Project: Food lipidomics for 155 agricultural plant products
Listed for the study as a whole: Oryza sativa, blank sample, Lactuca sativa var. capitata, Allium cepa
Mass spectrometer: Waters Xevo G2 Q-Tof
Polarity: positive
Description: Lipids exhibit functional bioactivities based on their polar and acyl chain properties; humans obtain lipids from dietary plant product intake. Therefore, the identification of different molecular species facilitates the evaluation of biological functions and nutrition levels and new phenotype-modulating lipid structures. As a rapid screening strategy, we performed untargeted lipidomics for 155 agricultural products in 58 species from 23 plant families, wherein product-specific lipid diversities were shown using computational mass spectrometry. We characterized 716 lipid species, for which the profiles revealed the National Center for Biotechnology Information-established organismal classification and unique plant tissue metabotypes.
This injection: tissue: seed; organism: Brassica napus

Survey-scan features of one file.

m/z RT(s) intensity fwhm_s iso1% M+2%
205.0884 118 6.4e2 2 - -
151.0952 118 5.4e2 16 - -
193.1487 118 5.0e2 4 - -
281.2497 118 4.2e2 4 - -
454.2865 118 3.3e2 3 - -
570.4463 118 4.6e2 2 - -
405.2627 118 3.2e2 2 - -
328.2707 118 5.6e2 1 - -
309.2341 118 4.9e2 2 - -
255.2305 118 3.4e2 9 - -
103.9570 119 9.6e2 7 - -
283.2581 119 5.9e2 1 - -
244.1963 119 5.2e2 2 - -
226.1797 119 4.0e2 4 - -
424.3505 119 3.6e2 2 - -
111.0914 119 4.0e2 5 - -
311.1715 119 3.4e2 2 - -
346.2766 119 5.7e2 3 - -
139.0484 119 4.4e2 2 - -
179.0646 119 4.2e2 3 - -
127.1128 120 5.2e2 6 - -
226.1876 120 4.7e2 3 - -
424.3719 120 3.3e2 2 - -
524.3921 120 3.2e2 4 - -
570.4550 120 3.2e2 4 - -
237.1665 120 4.3e2 1 - -
228.1950 121 1.2e3 5 - -
172.1304 121 5.3e2 3 - -
198.1520 121 3.3e2 3 - -
389.2673 121 3.1e2 4 - -
193.1442 121 8.7e2 5 - -
267.1474 121 6.0e2 4 - -
299.2609 121 3.3e2 3 - -
370.2960 122 7.1e2 3 - -
267.1334 122 5.3e2 3 - -
450.3236 122 3.6e2 2 - -
446.3676 122 3.8e2 2 - -
351.2432 122 3.4e2 3 - -
258.1171 122 3.3e2 4 - -
282.2839 122 3.3e2 3 - -
289.2628 123 4.8e2 2 - -
175.1440 123 4.0e2 2 - -
445.3624 123 1.6e3 3 - -
228.1966 123 1.3e3 8 - -
279.1602 123 9.5e2 8 - -
114.0897 123 3.8e2 2 - -
119.0888 123 3.2e2 4 - -
276.2603 123 7.8e2 2 - -
107.0719 123 4.7e2 3 - -
462.3960 123 4.5e2 3 - -
207.1618 123 4.5e2 1 - -
172.1521 123 4.2e2 3 - -
283.2659 124 6.5e2 2 - -
151.0992 124 5.1e2 5 - -
293.1952 124 3.9e2 2 - -
327.0713 124 8.0e2 2 - -
438.3721 124 4.9e2 2 - -
312.3654 124 3.7e2 8 - -
289.2468 124 3.5e2 2 - -
289.2662 124 6.6e2 2 - -
352.3138 124 3.3e2 3 - -
480.3036 124 7.6e2 2 - -
267.1425 124 5.5e2 3 - -
155.1101 124 4.4e2 2 - -
145.9826 124 4.3e2 2 - -
121.1224 124 4.2e2 5 - -
283.2607 125 5.7e2 3 - -
119.0906 125 4.9e2 3 - -
114.0941 125 3.8e2 2 - -
321.2060 125 3.6e2 2 - -
226.1805 125 4.4e2 4 - -
285.2396 125 4.0e2 2 - -
674.4305 125 3.4e2 3 - -
229.1975 125 3.4e2 2 - -
299.2614 126 4.7e2 2 - -
346.2878 126 5.1e2 3 - -
195.1238 126 3.7e2 7 - -
129.1003 126 1.4e3 2 - -
251.1870 126 1.1e3 6 - -
127.1123 126 8.9e2 1 - -
193.1392 126 5.6e2 4 - -
182.1916 126 3.4e2 2 - -
256.2664 126 3.4e2 2 - -
460.3731 126 1.9e3 3 - -
307.2622 126 3.6e2 1 - -
444.3459 127 9.4e2 2 - -
336.3211 127 8.8e2 2 - -
319.2888 127 4.3e2 2 - -
336.3276 127 1.2e3 3 - -
193.1482 127 3.4e2 3 - -
312.3622 127 4.9e2 3 - -
127.1178 128 3.2e2 3 - -
405.2688 128 5.0e2 3 - -
111.0940 128 4.0e2 8 - -
744.2462 129 5.1e2 4 - -
107.0696 129 5.0e2 2 - -
614.4824 129 4.0e2 4 - -
422.2917 129 3.3e2 7 - -
572.3901 130 1.4e3 4 - -
691.2528 130 1.3e3 4 - -
751.1978 130 7.7e2 3 - -
692.2411 130 5.7e2 3 - -
289.2715 130 4.9e2 9 - -
871.0431 130 3.9e2 2 - -
658.2732 130 3.7e2 3 - -
482.4019 130 3.2e2 5 - -
184.0737 130 1.4e3 3 - -
686.3181 130 1.1e3 5 - -
567.2532 130 8.9e2 4 - -
646.3238 130 5.8e2 3 - -
585.3585 130 4.6e2 3 - -
687.3469 130 4.2e2 3 - -
121.1201 130 3.3e2 5 - -
708.3129 131 8.5e2 4 - -
606.3392 131 5.0e2 2 - -
207.1612 131 3.9e2 9 - -
691.2330 131 1.4e3 3 - -
352.3261 131 7.6e2 7 - -
275.2621 131 4.7e2 4 - -
346.2809 131 4.2e2 8 - -
352.3160 132 1.0e3 5 - -
151.0962 132 9.4e2 4 - -
707.2931 132 4.4e2 4 - -
129.1049 132 7.1e2 6 - -
297.2767 132 4.9e2 2 - -
182.1935 134 7.5e2 4 - -
475.2911 134 6.4e2 4 - -
199.1704 134 6.9e2 4 - -
215.0233 135 3.5e2 4 - -
309.2301 136 5.2e2 6 - -
226.1829 136 4.9e2 3 - -
251.1841 136 1.1e3 6 - -
351.2444 136 4.0e2 4 - -
392.2865 136 4.8e2 3 - -
275.2504 136 4.1e2 4 - -
205.0888 136 4.0e2 4 - -
145.9838 136 3.4e2 7 - -
335.2138 136 3.1e2 3 - -
420.3342 136 1.4e3 3 - -
293.1807 136 3.4e2 5 - -
422.2842 137 7.0e2 1 - -
114.0907 137 5.2e2 3 - -
228.1937 137 1.4e3 5 - -
193.1443 137 6.8e2 19 - -
107.0738 137 3.6e2 7 - -
207.1579 137 5.4e2 2 - -
283.2738 137 4.2e2 2 - -
267.1629 137 4.2e2 3 - -
234.0528 137 3.2e2 2 - -
403.3070 137 7.5e2 2 - -
267.1468 137 4.2e2 2 - -
141.1294 137 3.6e2 2 - -
405.2591 138 5.8e2 3 - -
157.1310 138 3.4e2 5 - -
199.1708 138 6.5e2 2 - -
421.3353 138 4.1e2 3 - -
293.1675 138 3.4e2 4 - -
156.1153 138 3.3e2 3 - -
229.2017 139 4.4e2 3 - -
524.3781 139 3.4e2 3 - -
283.2581 139 1.0e3 2 - -
289.2727 139 6.5e2 2 - -
245.1771 139 4.9e2 1 - -
103.1107 139 3.1e2 4 - -
255.2305 139 7.5e2 2 - -
166.9605 139 7.1e2 2 - -
256.2670 139 6.3e2 1 - -
263.2365 139 6.3e2 2 - -
107.0698 139 3.8e2 3 - -
272.2537 139 3.4e2 1 - -
255.2265 140 5.6e2 2 - -
121.1244 140 5.1e2 3 - -
119.0892 140 4.8e2 6 - -
355.2861 140 1.2e3 2 - -
171.1314 140 9.5e2 1 - -
372.3102 140 9.2e2 2 33 -
377.2676 140 6.8e2 3 - -
100.0777 140 3.6e2 1 - -
423.2880 140 3.1e2 2 - -
372.3143 140 8.7e2 2 35 -
567.3666 140 5.9e2 2 - -
127.1108 141 6.0e2 6 - -
103.9543 141 5.7e2 3 - -
102.0919 141 4.2e2 6 - -
194.1200 141 3.6e2 3 - -
315.2508 141 3.2e2 4 - -
198.1622 141 3.5e2 2 - -
139.0538 141 3.4e2 2 - -
346.2839 141 4.3e2 3 - -
163.1346 141 3.4e2 1 - -
567.3891 142 7.7e2 5 - -
123.9311 142 3.1e2 2 - -
283.2631 142 1.1e3 4 - -
141.1296 142 4.3e2 4 - -
226.1837 142 6.4e2 1 - -
199.1681 143 6.2e2 4 - -
282.2743 143 3.3e2 3 - -
335.2186 143 4.9e2 3 - -
346.2902 143 4.2e2 3 - -
159.0791 143 3.1e2 2 - -
676.4609 143 5.1e2 4 - -
267.1439 143 4.2e2 2 - -
219.1698 143 3.5e2 2 - -
195.1291 143 3.4e2 2 - -
259.1932 143 3.1e2 3 - -
139.0560 143 3.3e2 2 - -
283.2581 144 9.4e2 2 - -
580.3822 144 7.1e2 2 - -
287.2264 144 4.2e2 2 - -
389.2757 144 3.4e2 2 - -
282.2786 144 3.4e2 2 - -
129.0997 144 9.9e2 1 - -
580.3950 144 9.2e2 2 25 -
279.1582 144 7.3e2 10 - -
433.2944 144 3.5e2 4 - -
234.0562 144 3.4e2 3 - -
228.1972 144 1.5e3 8 - -
193.1498 144 4.2e2 3 - -
156.1141 144 3.7e2 7 - -
275.2524 144 3.3e2 2 - -
114.0901 144 9.2e2 2 - -
205.0862 145 5.7e2 1 - -
458.3432 145 3.8e2 2 - -
419.3158 145 3.7e2 8 - -
271.2758 145 8.2e2 3 - -
283.2690 145 7.7e2 1 - -
149.0223 145 6.6e2 3 - -
226.1785 145 6.0e2 3 - -
199.1715 145 8.1e2 8 - -
422.2903 145 3.8e2 2 - -
171.1528 146 1.3e3 2 - -
130.0508 146 4.0e2 2 - -
346.2738 146 3.6e2 2 - -
305.2472 146 3.4e2 4 - -
166.9622 146 3.2e2 3 - -
151.0934 146 5.7e2 2 - -
338.3455 146 3.2e2 2 - -
139.0412 146 7.0e2 3 - -
296.2584 146 4.6e2 2 - -
114.0947 146 7.1e2 1 - -
329.2665 146 3.1e2 4 - -
139.0491 147 5.3e2 3 - -
195.1242 147 4.6e2 6 - -
387.1309 147 4.4e2 2 - -
179.0690 147 4.1e2 4 - -
313.2732 147 3.6e2 2 - -
270.2814 147 3.6e2 1 - -
193.1387 147 5.2e2 3 - -
228.1941 147 1.2e3 3 - -
237.1755 147 4.8e2 1 - -
397.3362 147 3.4e2 2 - -
199.1662 147 6.8e2 4 - -
103.9568 147 6.2e2 6 - -
267.1424 147 5.4e2 9 - -
244.1958 147 4.9e2 2 - -
435.3447 147 3.3e2 2 - -
385.1272 148 3.5e2 1 - -
391.2835 148 1.3e3 10 - -
141.1266 148 3.8e2 4 - -
550.3816 148 1.6e3 3 - -
207.1601 148 4.0e2 2 - -
243.1939 148 3.1e2 2 - -
149.0276 148 7.9e2 2 - -
417.2869 148 6.0e2 2 - -
111.1160 148 4.4e2 2 - -
228.1970 149 1.8e3 4 - -
328.2750 149 4.1e2 2 - -
285.2247 149 3.3e2 2 - -
129.1031 149 1.1e3 13 - -
267.1508 150 5.0e2 3 - -
195.1207 150 4.9e2 3 - -
293.1889 150 4.6e2 2 - -
315.2540 150 4.6e2 3 - -
351.2494 150 4.1e2 3 - -
102.0914 150 3.6e2 10 - -
107.0720 150 3.3e2 4 - -
551.3981 150 6.1e2 3 - -
179.0672 150 3.6e2 2 - -
566.3813 150 9.5e2 5 35 -
279.1624 151 5.3e2 5 - -
103.1120 151 3.7e2 3 - -
163.1391 151 3.3e2 2 - -
354.3370 151 9.6e2 4 - -
309.2284 151 3.8e2 5 - -
417.3046 151 3.7e2 1 - -
171.1300 151 9.2e2 1 - -
198.1612 151 4.5e2 3 - -
127.1141 151 3.9e2 6 - -
151.0963 152 1.1e3 2 - -
272.2719 152 4.6e2 2 - -
111.0922 152 4.1e2 3 - -
195.1288 152 4.1e2 3 - -
483.3802 152 4.0e2 1 - -
284.2929 152 3.4e2 2 - -
251.1889 152 8.1e2 2 - -
504.3155 152 5.8e2 1 - -
418.2428 152 3.7e2 3 - -
121.1229 152 7.6e2 8 - -
331.2812 152 4.8e2 4 - -
392.2862 153 4.7e2 2 - -
119.0885 153 4.3e2 3 - -
336.3253 153 5.0e2 2 - -
151.1019 153 5.5e2 2 - -
145.9837 153 5.3e2 2 - -
483.3899 153 5.1e2 3 - -
119.0929 153 4.6e2 5 - -
147.9342 154 2.0e3 2 - -
121.1252 154 4.4e2 1 - -
267.1635 154 4.1e2 2 - -
313.2673 154 4.1e2 7 - -
125.9300 154 3.1e2 3 - -
329.0051 154 3.1e2 3 - -
425.3806 154 1.3e3 2 - -
444.3953 154 1.3e3 3 - -
674.4643 154 1.2e3 3 - -
103.1110 154 5.5e2 4 - -
426.3782 154 1.0e3 2 - -
336.3183 154 3.9e2 2 - -
111.0935 154 3.6e2 2 - -
309.2250 154 3.4e2 4 - -
228.1957 154 1.7e3 4 - -
425.3676 154 1.6e3 1 - -
283.2634 154 6.1e2 3 - -
461.3945 155 5.5e2 2 - -
417.3062 155 5.5e2 1 - -
141.1300 155 5.4e2 1 - -
483.3696 155 5.1e2 2 - -
484.3886 155 4.9e2 3 - -
195.1197 155 4.2e2 5 - -
483.3788 155 7.7e2 2 - -
193.1378 155 7.5e2 2 - -
354.3375 155 6.8e2 2 - -
566.3867 155 6.0e2 3 - -
293.1795 155 6.0e2 2 - -
272.2751 155 5.5e2 4 - -
226.1796 155 4.1e2 4 - -
467.4045 155 3.3e2 2 - -
271.2717 156 1.5e3 4 - -
303.2869 156 6.3e2 3 - -
237.1721 156 5.5e2 2 - -
313.2758 156 4.9e2 4 - -
135.1044 156 4.3e2 2 - -
392.2798 156 3.7e2 2 - -
594.4123 156 9.8e2 3 - -
111.0899 156 4.8e2 2 - -
127.1108 156 4.7e2 2 - -
171.1300 156 4.6e2 5 - -
353.2639 156 4.6e2 2 - -
207.1624 156 3.6e2 2 - -
193.1405 157 6.6e2 2 - -
418.2364 157 3.9e2 5 - -
121.1180 157 6.7e2 3 - -
560.5099 157 3.9e2 2 - -
331.2820 157 3.7e2 2 - -
271.2756 158 1.5e3 4 18 -
460.3662 158 4.2e2 4 44 -
125.9356 158 4.9e2 2 - -
258.1157 158 4.8e2 2 - -
554.1735 158 3.8e2 3 - -
391.2790 158 1.3e3 2 - -
157.1367 158 3.8e2 1 - -
267.1433 158 3.4e2 3 - -
251.1801 158 1.2e3 4 - -
339.2941 158 5.7e2 2 - -
103.9559 159 6.7e2 4 - -
139.0497 159 4.2e2 3 - -
103.1141 159 4.1e2 7 - -
179.0717 159 3.3e2 2 - -
139.0429 159 9.2e2 2 - -
251.1994 159 3.1e2 2 - -
149.0252 159 7.3e2 2 - -
156.1110 159 3.6e2 2 - -
205.0850 159 4.7e2 2 - -
327.0872 159 3.6e2 1 - -
384.3519 160 9.4e2 2 - -
283.2680 160 1.1e3 3 - -
142.9385 160 3.8e2 2 - -
525.3891 160 3.1e2 3 - -
425.3187 160 3.1e2 2 - -
374.3287 160 8.1e2 3 - -
211.1690 160 4.9e2 3 - -
375.2923 160 3.9e2 2 - -
441.3720 161 1.1e3 3 - -
384.3389 161 5.4e2 2 - -
102.0914 161 4.7e2 4 - -
442.3813 161 6.4e2 3 - -
199.1721 161 5.0e2 2 - -
193.1451 161 4.6e2 4 - -
252.1901 161 4.3e2 2 - -
149.0262 161 6.3e2 3 - -
313.2696 161 5.4e2 1 - -
119.0923 161 3.8e2 3 - -
157.0885 162 3.2e2 2 - -
114.0928 162 5.6e2 6 - -
103.9543 162 4.9e2 2 - -
267.1490 162 4.2e2 2 - -
185.1159 162 3.4e2 2 - -
281.2430 162 3.1e2 4 - -
385.3458 162 5.4e2 2 - -
309.2299 162 3.9e2 3 - -
